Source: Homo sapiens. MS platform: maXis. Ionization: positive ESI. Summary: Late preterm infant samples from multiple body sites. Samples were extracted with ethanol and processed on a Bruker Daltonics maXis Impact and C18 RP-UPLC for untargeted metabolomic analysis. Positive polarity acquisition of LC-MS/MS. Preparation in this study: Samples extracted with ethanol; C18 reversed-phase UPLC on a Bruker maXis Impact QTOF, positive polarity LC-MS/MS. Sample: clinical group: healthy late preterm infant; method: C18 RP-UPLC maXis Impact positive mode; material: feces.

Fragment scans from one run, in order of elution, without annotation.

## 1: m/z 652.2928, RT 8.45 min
337.109 <100>; 355.074 <67>; 356.074 <23>; 338.111 <17>; 357.072 <14>; 285.013 <13>; 145.070 <9>; 147.050 <9>; 195.054 <6>; 189.097 <5>; 373.084 <4>; 286.014 <4>; 233.123 <4>; 321.176 <3>; 339.114 <3>; 299.066 <3>

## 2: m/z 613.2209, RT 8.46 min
613.221 <100>; 357.070 <3>; 611.416 <2>; 358.073 <1>; 356.073 <1>; 610.343 <1>

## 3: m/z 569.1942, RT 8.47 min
569.195 <100>; 357.071 <2>; 567.397 <1>; 269.142 <1>; 567.314 <1>; 287.009 <1>; 193.073 <1>; 511.365 <1>

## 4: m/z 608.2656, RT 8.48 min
355.074 <100>; 356.075 <36>; 285.013 <27>; 357.070 <17>; 189.096 <15>; 145.068 <11>; 195.054 <11>; 606.414 <10>; 605.413 <10>; 193.073 <9>; 147.048 <9>; 225.045 <6>; 277.148 <6>; 267.002 <5>; 373.083 <5>; 286.013 <5>; 73.048 <5>; 299.065 <5>; 117.092 <4>; 309.280 <4>; 358.073 <4>; 190.104 <4>

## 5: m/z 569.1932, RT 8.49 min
569.194 <100>; 567.387 <3>; 357.074 <2>; 511.368 <2>; 300.293 <2>; 193.074 <1>; 147.048 <1>; 567.322 <1>; 101.064 <1>; 566.374 <1>

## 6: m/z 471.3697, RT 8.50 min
471.370 <100>; 469.355 <31>; 131.072 <5>; 189.170 <3>; 121.103 <3>; 133.102 <3>; 119.094 <2>; 161.132 <2>; 229.199 <2>; 95.086 <2>; 453.332 <2>; 149.130 <2>; 425.345 <2>; 81.073 <2>; 107.088 <2>; 191.114 <2>

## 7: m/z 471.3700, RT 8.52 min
471.372 <100>; 469.353 <27>; 149.062 <6>; 309.285 <5>; 205.127 <4>; 121.101 <3>

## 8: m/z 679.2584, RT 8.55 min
365.139 <100>; 337.108 <51>; 366.143 <25>; 338.111 <11>; 309.280 <6>; 677.464 <3>

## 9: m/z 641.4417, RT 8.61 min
641.441 <100>; 117.093 <3>; 175.134 <2>; 389.252 <2>; 639.440 <2>; 313.202 <1>; 331.214 <1>; 447.294 <1>; 621.418 <1>; 297.282 <1>; 505.340 <1>; 506.347 <1>; 233.176 <1>; 638.430 <1>; 115.076 <1>; 563.380 <1>; 638.929 <1>; 157.121 <1>; 99.084 <1>; 390.256 <1>; 215.148 <1>; 234.182 <1>

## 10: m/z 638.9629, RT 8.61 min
117.092 <100>; 175.134 <84>; 447.299 <79>; 389.252 <68>; 157.104 <55>; 233.177 <45>; 563.383 <41>; 309.281 <35>; 637.427 <35>; 621.422 <33>; 505.343 <30>; 99.084 <29>; 637.382 <28>; 297.283 <26>; 635.429 <26>; 313.201 <24>; 622.434 <22>; 636.414 <21>; 331.217 <21>; 371.248 <21>; 176.137 <18>; 186.125 <18>

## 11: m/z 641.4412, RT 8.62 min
641.442 <100>; 447.301 <3>; 117.092 <3>; 175.135 <3>; 389.258 <2>; 563.382 <2>; 313.201 <2>; 505.341 <2>; 233.175 <1>; 639.452 <1>; 621.429 <1>; 331.210 <1>; 157.107 <1>; 186.125 <1>; 639.384 <1>; 283.266 <1>; 149.058 <1>; 371.245 <1>; 638.417 <1>; 297.278 <1>; 390.262 <1>; 638.929 <1>

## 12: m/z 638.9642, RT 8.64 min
117.092 <100>; 505.338 <56>; 389.254 <53>; 175.135 <52>; 621.422 <52>; 447.297 <39>; 563.384 <30>; 99.082 <28>; 233.175 <26>; 186.126 <25>; 635.429 <24>; 255.158 <24>; 115.075 <22>; 149.062 <20>; 564.385 <19>; 637.365 <18>; 622.429 <18>; 157.122 <18>; 331.212 <17>; 506.339 <17>; 157.105 <16>; 133.087 <14>

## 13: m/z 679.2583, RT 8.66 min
365.140 <100>; 337.108 <49>; 366.143 <23>; 338.109 <10>; 677.452 <5>

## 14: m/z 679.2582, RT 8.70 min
365.140 <100>; 337.108 <40>; 366.143 <18>; 338.113 <8>; 677.451 <6>

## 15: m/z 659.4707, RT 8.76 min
659.474 <100>; 117.092 <44>; 175.133 <31>; 657.448 <24>; 389.256 <20>; 447.296 <18>; 233.175 <14>; 505.341 <12>; 621.429 <12>; 359.028 <11>; 429.095 <11>; 115.077 <11>; 656.439 <10>; 545.382 <9>; 563.381 <8>; 657.788 <8>; 87.046 <8>; 157.103 <8>; 136.063 <8>; 99.080 <7>; 656.294 <7>; 564.380 <6>

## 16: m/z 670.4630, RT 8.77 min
670.465 <100>; 667.520 <5>; 117.093 <4>; 233.177 <2>; 389.259 <2>; 505.346 <2>; 668.523 <2>; 175.135 <2>; 667.450 <2>; 668.424 <1>; 186.127 <1>; 621.431 <1>; 447.296 <1>; 331.170 <1>; 280.268 <1>; 563.384 <1>; 409.282 <1>; 483.356 <1>; 157.125 <1>; 99.084 <1>; 487.331 <1>; 255.159 <1>

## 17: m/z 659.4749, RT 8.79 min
659.477 <100>; 117.093 <61>; 175.135 <36>; 389.255 <33>; 447.295 <22>; 233.177 <22>; 359.033 <21>; 505.339 <20>; 621.422 <15>; 115.079 <14>; 563.379 <13>; 313.201 <13>; 157.125 <12>; 331.213 <11>; 657.439 <11>; 564.384 <10>; 133.087 <10>; 371.244 <10>; 99.082 <10>; 448.300 <9>; 657.246 <9>; 487.332 <8>

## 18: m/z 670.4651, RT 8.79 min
670.465 <100>; 117.092 <2>; 447.297 <2>; 667.515 <2>; 175.135 <2>; 621.425 <2>; 233.177 <2>; 505.346 <2>; 389.252 <2>; 563.383 <2>; 667.434 <1>; 313.201 <1>; 186.127 <1>; 622.428 <1>; 506.346 <1>; 668.464 <1>; 668.530 <1>; 157.106 <1>; 291.217 <1>; 668.421 <1>; 331.218 <1>; 390.269 <1>

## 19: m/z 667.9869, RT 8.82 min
117.093 <100>; 175.135 <76>; 447.299 <70>; 389.257 <65>; 233.179 <61>; 157.106 <47>; 505.341 <47>; 621.419 <44>; 563.383 <43>; 186.128 <36>; 331.214 <32>; 665.433 <26>; 313.199 <25>; 622.428 <17>; 115.076 <17>; 99.084 <16>; 371.238 <16>; 215.148 <16>; 564.378 <15>; 666.467 <14>; 487.336 <13>; 561.366 <13>

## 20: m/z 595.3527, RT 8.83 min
595.353 <100>; 539.290 <11>; 359.032 <3>; 465.217 <2>; 540.292 <2>; 593.343 <2>; 593.412 <1>; 483.222 <1>; 360.032 <1>; 133.089 <1>; 429.091 <1>; 430.099 <1>; 361.028 <1>; 311.304 <1>; 95.085 <1>; 149.049 <1>; 592.417 <1>; 521.269 <1>; 541.298 <1>; 279.239 <1>; 493.275 <1>; 432.096 <1>

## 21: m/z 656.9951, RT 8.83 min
117.093 <100>; 175.136 <86>; 447.298 <77>; 389.255 <74>; 505.339 <45>; 621.426 <42>; 311.298 <41>; 233.178 <36>; 563.390 <36>; 157.124 <26>; 99.082 <23>; 313.200 <22>; 331.214 <22>; 371.246 <20>; 255.160 <18>; 115.078 <18>; 157.104 <17>; 506.339 <15>; 445.282 <15>; 655.474 <15>; 337.106 <14>; 338.115 <14>

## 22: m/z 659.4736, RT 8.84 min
117.093 <100>; 447.298 <76>; 389.256 <67>; 175.135 <59>; 505.339 <58>; 659.475 <53>; 563.383 <40>; 621.424 <36>; 313.204 <36>; 233.178 <29>; 157.124 <27>; 331.214 <25>; 115.077 <25>; 157.106 <20>; 448.302 <18>; 371.246 <17>; 255.158 <17>; 390.261 <14>; 99.082 <13>; 186.127 <13>; 429.284 <12>; 506.345 <12>

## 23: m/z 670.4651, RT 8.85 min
670.465 <100>; 117.092 <4>; 407.209 <3>; 563.379 <3>; 389.255 <3>; 175.134 <3>; 505.341 <3>; 447.296 <3>; 233.177 <1>; 157.105 <1>; 331.214 <1>; 667.508 <1>; 621.433 <1>; 313.202 <1>; 617.312 <1>; 506.346 <1>; 429.289 <1>; 448.306 <1>; 667.442 <1>; 622.431 <1>; 115.078 <1>; 215.146 <1>

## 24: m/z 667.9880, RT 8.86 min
117.092 <100>; 175.135 <66>; 389.253 <58>; 186.126 <49>; 447.297 <42>; 621.425 <40>; 563.379 <36>; 233.177 <34>; 505.346 <34>; 157.107 <28>; 331.211 <28>; 313.200 <26>; 665.501 <25>; 255.163 <21>; 390.259 <20>; 407.206 <19>; 506.346 <19>; 665.390 <18>; 622.431 <18>; 244.171 <17>; 564.380 <17>; 337.109 <14>

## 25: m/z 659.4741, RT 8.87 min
659.479 <100>; 117.093 <95>; 175.135 <78>; 389.256 <76>; 447.301 <67>; 505.342 <52>; 563.385 <51>; 115.077 <49>; 621.426 <38>; 233.177 <35>; 313.203 <32>; 331.215 <30>; 157.124 <26>; 448.302 <26>; 157.105 <25>; 506.343 <24>; 99.083 <20>; 657.438 <20>; 657.496 <17>; 564.387 <15>; 390.260 <15>; 371.246 <14>

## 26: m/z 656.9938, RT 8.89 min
115.077 <100>; 447.298 <88>; 117.092 <86>; 311.299 <68>; 563.382 <58>; 389.254 <58>; 621.424 <50>; 505.340 <48>; 175.135 <42>; 313.201 <41>; 655.450 <25>; 312.301 <25>; 87.045 <24>; 233.177 <24>; 186.125 <24>; 387.236 <22>; 503.323 <21>; 337.110 <20>; 339.117 <19>; 619.414 <19>; 157.124 <17>; 445.279 <16>

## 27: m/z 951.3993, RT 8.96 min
951.399 <100>; 431.091 <9>; 430.094 <7>; 429.092 <5>; 147.049 <4>; 359.032 <4>; 361.030 <3>; 360.032 <3>; 432.090 <3>; 133.088 <2>; 948.444 <2>; 947.447 <2>; 191.075 <1>; 362.029 <1>; 145.069 <1>; 949.440 <1>; 433.086 <1>; 89.061 <1>; 177.113 <1>; 189.096 <1>; 541.307 <1>; 357.069 <1>

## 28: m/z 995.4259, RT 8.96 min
995.426 <100>; 430.092 <11>; 431.091 <10>; 429.092 <6>; 360.033 <4>; 147.048 <4>; 432.093 <4>; 359.033 <4>; 133.086 <3>; 992.477 <3>; 361.027 <3>; 191.074 <2>; 991.473 <2>; 993.474 <2>; 433.084 <2>; 89.061 <2>; 177.115 <1>; 235.101 <1>; 134.092 <1>; 145.068 <1>; 189.095 <1>; 362.031 <1>

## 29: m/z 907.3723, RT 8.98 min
907.373 <100>; 431.091 <8>; 430.093 <7>; 147.049 <4>; 360.031 <4>; 361.029 <3>; 359.032 <3>; 429.093 <3>; 432.092 <3>; 904.420 <2>; 133.088 <1>; 145.069 <1>; 191.075 <1>; 148.050 <1>; 903.417 <1>; 189.095 <1>; 433.092 <1>; 356.073 <1>; 195.052 <1>; 497.282 <1>; 362.029 <1>; 177.113 <1>

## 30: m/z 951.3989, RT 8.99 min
951.399 <100>; 431.090 <9>; 430.094 <7>; 361.029 <5>; 429.090 <5>; 147.048 <5>; 359.032 <4>; 360.030 <3>; 432.090 <3>; 948.442 <2>; 133.087 <2>; 191.075 <2>; 145.070 <1>; 433.088 <1>; 947.443 <1>; 149.045 <1>; 89.062 <1>; 177.113 <1>; 949.440 <1>; 541.312 <1>; 362.032 <1>; 195.054 <1>

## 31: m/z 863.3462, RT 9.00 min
863.346 <100>; 431.090 <6>; 147.049 <5>; 430.093 <4>; 361.029 <4>; 360.030 <3>; 359.031 <3>; 432.091 <3>; 429.093 <2>; 191.075 <1>; 362.029 <1>; 148.051 <1>; 145.069 <1>; 195.053 <1>; 860.391 <1>; 433.087 <1>; 133.087 <1>; 89.061 <1>; 189.096 <1>; 149.045 <1>; 357.069 <1>; 167.056 <1>

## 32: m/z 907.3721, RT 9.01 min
907.372 <100>; 431.091 <8>; 430.092 <7>; 360.032 <4>; 147.049 <4>; 361.029 <4>; 359.034 <4>; 429.091 <4>; 432.089 <3>; 133.088 <2>; 191.075 <2>; 904.417 <2>; 148.050 <1>; 89.062 <1>; 145.070 <1>; 362.029 <1>; 177.113 <1>; 903.412 <1>; 195.051 <1>; 355.074 <1>; 497.281 <1>; 433.090 <1>

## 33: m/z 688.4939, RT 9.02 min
117.092 <100>; 175.135 <69>; 447.299 <65>; 389.253 <54>; 505.341 <53>; 563.383 <45>; 679.463 <38>; 233.176 <35>; 621.424 <33>; 331.214 <27>; 99.082 <24>; 313.201 <22>; 255.162 <21>; 157.107 <21>; 157.124 <20>; 390.258 <19>; 186.127 <19>; 115.077 <17>; 506.341 <17>; 686.463 <16>; 448.302 <14>; 445.282 <13>

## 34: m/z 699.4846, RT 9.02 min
699.484 <100>; 117.092 <4>; 175.135 <4>; 447.296 <3>; 389.253 <3>; 184.074 <3>; 505.337 <2>; 186.125 <2>; 696.554 <2>; 563.381 <2>; 697.491 <2>; 621.423 <2>; 233.178 <2>; 313.201 <2>; 157.105 <1>; 331.213 <1>; 679.463 <1>; 448.299 <1>; 622.427 <1>; 157.124 <1>; 696.476 <1>; 506.342 <1>

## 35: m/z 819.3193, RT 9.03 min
819.319 <100>; 431.091 <5>; 147.049 <5>; 361.030 <3>; 359.032 <3>; 430.092 <3>; 360.032 <3>; 432.090 <2>; 429.091 <1>; 145.069 <1>; 191.076 <1>; 148.050 <1>; 189.095 <1>; 433.087 <1>; 184.076 <1>; 195.051 <1>; 149.047 <1>; 362.029 <1>; 167.056 <1>; 357.071 <1>; 133.088 <1>; 341.020 <1>

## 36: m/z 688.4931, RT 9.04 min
117.092 <100>; 175.134 <74>; 447.297 <70>; 389.254 <63>; 505.341 <52>; 563.379 <45>; 233.178 <40>; 621.424 <36>; 331.211 <31>; 679.465 <30>; 157.122 <26>; 157.106 <24>; 313.202 <22>; 115.076 <22>; 99.082 <19>; 255.160 <18>; 448.300 <17>; 186.125 <16>; 506.343 <16>; 564.390 <16>; 390.258 <14>; 291.218 <14>

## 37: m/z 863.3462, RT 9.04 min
863.346 <100>; 431.089 <6>; 147.048 <4>; 430.093 <4>; 360.032 <4>; 361.029 <4>; 359.032 <3>; 432.091 <2>; 429.092 <2>; 191.074 <1>; 145.070 <1>; 189.094 <1>; 133.087 <1>; 149.045 <1>; 860.398 <1>; 148.051 <1>; 195.052 <1>; 454.260 <1>; 343.018 <1>; 355.071 <1>; 433.088 <1>; 362.027 <1>

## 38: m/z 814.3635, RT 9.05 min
429.092 <100>; 359.031 <74>; 147.048 <74>; 430.092 <44>; 360.032 <26>; 431.091 <24>; 191.075 <23>; 145.069 <20>; 195.052 <17>; 189.097 <15>; 184.075 <14>; 409.228 <14>; 361.031 <14>; 355.071 <14>; 812.527 <12>; 341.022 <9>; 148.050 <9>; 225.045 <8>; 133.086 <8>; 167.057 <7>; 221.067 <7>; 251.062 <7>

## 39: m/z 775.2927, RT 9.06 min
775.293 <100>; 431.092 <2>; 147.049 <2>; 361.030 <2>; 360.031 <1>; 359.030 <1>; 432.092 <1>; 430.091 <1>; 145.069 <1>; 189.095 <1>; 184.075 <1>; 362.033 <1>

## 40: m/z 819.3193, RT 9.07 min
819.318 <100>; 147.048 <5>; 431.091 <4>; 361.029 <3>; 359.032 <3>; 360.030 <3>; 184.075 <2>; 430.092 <2>; 145.070 <2>; 432.090 <1>; 362.029 <1>; 357.069 <1>; 429.092 <1>; 189.095 <1>; 191.075 <1>; 433.089 <1>; 149.048 <1>; 148.051 <1>; 133.087 <1>; 195.051 <1>; 356.071 <1>; 409.228 <1>

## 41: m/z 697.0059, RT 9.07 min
117.092 <100>; 447.297 <95>; 175.136 <86>; 389.252 <65>; 694.293 <63>; 505.337 <61>; 621.423 <61>; 563.378 <55>; 157.106 <54>; 679.469 <48>; 186.126 <46>; 233.176 <46>; 693.791 <39>; 313.199 <34>; 694.793 <33>; 331.214 <28>; 99.081 <28>; 622.427 <27>; 506.341 <27>; 215.146 <25>; 448.297 <24>; 680.474 <23>

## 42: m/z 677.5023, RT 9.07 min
365.139 <100>; 337.108 <42>; 366.142 <15>; 338.111 <9>; 117.093 <8>; 108.087 <7>; 175.134 <5>; 87.044 <5>; 115.077 <4>; 157.123 <4>

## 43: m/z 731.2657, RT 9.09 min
731.266 <100>; 184.075 <2>; 145.069 <1>; 361.029 <1>; 431.091 <1>; 147.050 <1>

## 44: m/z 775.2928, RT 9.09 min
775.293 <100>; 431.092 <2>; 361.031 <2>; 147.050 <2>; 184.074 <1>; 359.031 <1>; 360.030 <1>; 430.092 <1>; 148.051 <1>; 145.070 <1>; 195.053 <1>; 189.097 <1>; 429.089 <1>; 167.057 <1>; 362.029 <1>; 773.582 <1>; 773.534 <1>

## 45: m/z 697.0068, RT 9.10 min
117.093 <100>; 447.298 <90>; 389.255 <79>; 115.078 <79>; 694.294 <78>; 505.337 <71>; 563.383 <62>; 693.796 <58>; 175.134 <51>; 621.422 <50>; 157.107 <47>; 694.799 <46>; 679.474 <42>; 313.201 <39>; 186.127 <33>; 445.282 <33>; 99.083 <32>; 233.175 <29>; 695.462 <28>; 693.294 <25>; 694.470 <24>; 331.206 <24>

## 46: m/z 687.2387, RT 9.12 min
687.239 <100>; 115.077 <5>; 389.253 <2>; 447.297 <2>; 117.093 <2>; 387.241 <2>; 684.459 <1>; 563.379 <1>; 233.178 <1>; 189.096 <1>; 97.066 <1>; 175.133 <1>; 361.030 <1>; 684.958 <1>; 311.186 <1>; 157.123 <1>; 679.467 <1>; 445.281 <1>; 503.330 <1>; 505.345 <1>; 621.416 <1>; 685.469 <1>

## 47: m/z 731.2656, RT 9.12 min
731.266 <100>; 729.007 <9>; 728.505 <9>; 729.505 <5>; 184.075 <4>; 147.048 <1>; 431.091 <1>; 729.346 <1>; 337.108 <1>; 117.092 <1>; 360.034 <1>; 191.078 <1>; 145.067 <1>; 361.028 <1>; 175.141 <1>; 429.100 <1>; 357.067 <1>; 481.240 <1>; 728.910 <1>; 355.071 <1>

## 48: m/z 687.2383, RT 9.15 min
687.238 <100>; 684.461 <13>; 115.076 <13>; 684.962 <12>; 685.466 <8>; 387.240 <5>; 445.281 <4>; 117.093 <4>; 311.184 <2>; 503.331 <2>; 505.340 <2>; 157.123 <2>; 185.116 <2>; 173.118 <2>; 175.135 <2>; 447.296 <2>; 677.455 <2>; 389.251 <2>; 563.374 <2>; 99.079 <2>; 361.031 <2>; 369.225 <2>

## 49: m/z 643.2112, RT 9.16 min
643.213 <100>; 641.459 <9>; 640.431 <3>; 640.926 <3>; 317.180 <2>; 641.391 <2>; 101.061 <2>; 147.048 <2>; 125.099 <2>; 599.443 <2>; 641.334 <1>

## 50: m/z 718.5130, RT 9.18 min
447.295 <100>; 175.134 <91>; 117.092 <86>; 505.340 <76>; 389.254 <68>; 621.425 <61>; 679.469 <59>; 233.177 <58>; 563.379 <56>; 438.290 <53>; 157.124 <48>; 467.312 <44>; 409.271 <39>; 313.203 <36>; 525.356 <35>; 186.128 <31>; 371.246 <31>; 115.077 <30>; 157.104 <29>; 331.212 <29>; 496.337 <27>; 380.248 <27>

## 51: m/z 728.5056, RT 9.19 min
728.505 <100>; 725.840 <21>; 725.503 <20>; 726.173 <15>; 726.507 <9>; 117.092 <5>; 724.977 <4>; 447.295 <4>; 175.133 <3>; 389.255 <3>; 726.841 <3>; 505.339 <3>; 563.379 <3>; 725.981 <2>; 679.462 <2>; 621.425 <2>; 233.175 <2>; 157.106 <1>; 186.126 <1>; 313.198 <1>; 331.213 <1>; 157.124 <1>

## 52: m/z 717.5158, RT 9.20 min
117.092 <100>; 447.296 <90>; 389.255 <71>; 175.134 <70>; 505.339 <70>; 563.380 <65>; 621.425 <47>; 233.178 <44>; 496.335 <38>; 679.468 <35>; 186.125 <34>; 313.200 <34>; 331.212 <32>; 438.293 <32>; 157.106 <30>; 157.122 <30>; 409.271 <29>; 467.314 <27>; 680.469 <25>; 380.248 <25>; 371.244 <24>; 448.301 <22>

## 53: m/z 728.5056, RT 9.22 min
728.506 <100>; 725.840 <12>; 725.505 <11>; 726.172 <10>; 726.508 <4>; 447.297 <4>; 117.093 <4>; 389.255 <4>; 505.338 <3>; 563.383 <3>; 175.134 <3>; 621.422 <3>; 186.126 <2>; 726.844 <2>; 157.105 <2>; 679.466 <2>; 313.200 <2>; 724.977 <2>; 233.176 <1>; 331.212 <1>; 157.123 <1>; 564.381 <1>

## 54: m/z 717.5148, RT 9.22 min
117.092 <100>; 447.296 <92>; 175.135 <91>; 389.254 <81>; 505.338 <74>; 563.382 <53>; 621.425 <46>; 679.466 <45>; 233.178 <37>; 157.123 <34>; 115.077 <28>; 313.202 <27>; 331.211 <26>; 186.125 <26>; 371.244 <22>; 506.343 <21>; 448.301 <21>; 99.082 <20>; 409.271 <19>; 622.430 <19>; 157.104 <18>; 390.257 <18>

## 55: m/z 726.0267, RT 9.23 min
447.296 <100>; 117.092 <81>; 389.256 <80>; 505.341 <69>; 723.398 <68>; 724.474 <67>; 621.423 <64>; 563.382 <61>; 175.135 <59>; 679.466 <53>; 186.126 <46>; 233.178 <41>; 724.403 <32>; 331.211 <31>; 157.104 <30>; 564.387 <24>; 313.198 <23>; 115.077 <23>; 99.082 <23>; 157.124 <20>; 680.471 <20>; 438.290 <20>

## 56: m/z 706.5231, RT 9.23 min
365.139 <100>; 117.092 <51>; 175.135 <40>; 108.087 <35>; 87.046 <29>; 99.082 <22>; 703.471 <21>; 157.123 <21>; 184.076 <20>; 115.076 <20>; 233.177 <19>; 366.141 <19>; 702.966 <17>; 137.109 <10>; 166.129 <8>; 79.066 <6>; 389.250 <6>; 291.220 <5>; 81.073 <5>; 337.108 <5>; 195.151 <4>; 367.268 <4>

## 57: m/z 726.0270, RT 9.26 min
447.296 <100>; 117.092 <96>; 389.253 <88>; 505.338 <81>; 175.134 <76>; 563.379 <73>; 723.401 <72>; 621.421 <61>; 186.125 <51>; 724.474 <50>; 679.465 <47>; 157.105 <42>; 233.176 <39>; 337.108 <34>; 622.429 <33>; 115.076 <30>; 724.401 <29>; 331.212 <27>; 157.122 <26>; 313.202 <26>; 496.336 <26>; 448.300 <25>

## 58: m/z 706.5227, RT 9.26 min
365.138 <100>; 117.092 <62>; 108.088 <41>; 175.134 <34>; 115.077 <29>; 87.046 <25>; 233.176 <24>; 157.124 <22>; 99.081 <21>; 184.074 <21>; 137.108 <20>; 366.142 <19>; 651.344 <15>; 702.961 <14>; 703.471 <11>; 166.129 <10>; 337.109 <9>; 577.265 <9>; 79.067 <8>; 291.221 <7>; 118.095 <7>; 159.140 <6>

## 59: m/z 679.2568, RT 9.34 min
365.138 <100>; 337.108 <49>; 366.142 <24>; 338.111 <10>; 184.075 <9>

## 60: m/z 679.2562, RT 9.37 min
365.139 <100>; 337.108 <54>; 366.142 <25>; 338.112 <10>; 184.075 <8>; 367.141 <3>

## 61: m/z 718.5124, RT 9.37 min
409.270 <100>; 117.091 <87>; 447.296 <86>; 467.314 <83>; 505.339 <79>; 438.292 <77>; 175.135 <76>; 389.256 <76>; 115.076 <68>; 679.463 <60>; 380.250 <51>; 563.380 <49>; 496.332 <47>; 525.355 <47>; 157.123 <45>; 409.771 <44>; 233.178 <41>; 554.378 <39>; 99.082 <37>; 621.422 <36>; 467.814 <34>; 351.228 <34>

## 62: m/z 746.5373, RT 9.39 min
117.092 <100>; 175.135 <56>; 447.293 <50>; 505.338 <50>; 389.253 <49>; 563.378 <46>; 621.420 <35>; 157.123 <31>; 233.176 <29>; 679.468 <26>; 737.511 <25>; 186.123 <17>; 584.497 <17>; 99.081 <14>; 313.202 <14>; 184.074 <14>; 564.393 <13>; 744.530 <13>; 622.420 <13>; 371.242 <13>; 115.077 <12>; 506.343 <12>

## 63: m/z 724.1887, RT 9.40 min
438.294 <100>; 175.133 <87>; 409.269 <85>; 447.296 <82>; 667.340 <73>; 467.315 <73>; 117.092 <72>; 505.337 <70>; 389.255 <69>; 621.425 <63>; 525.355 <63>; 679.463 <63>; 563.382 <62>; 438.795 <54>; 496.337 <50>; 467.813 <49>; 380.250 <48>; 496.839 <40>; 186.126 <39>; 331.212 <39>; 371.245 <36>; 313.203 <35>
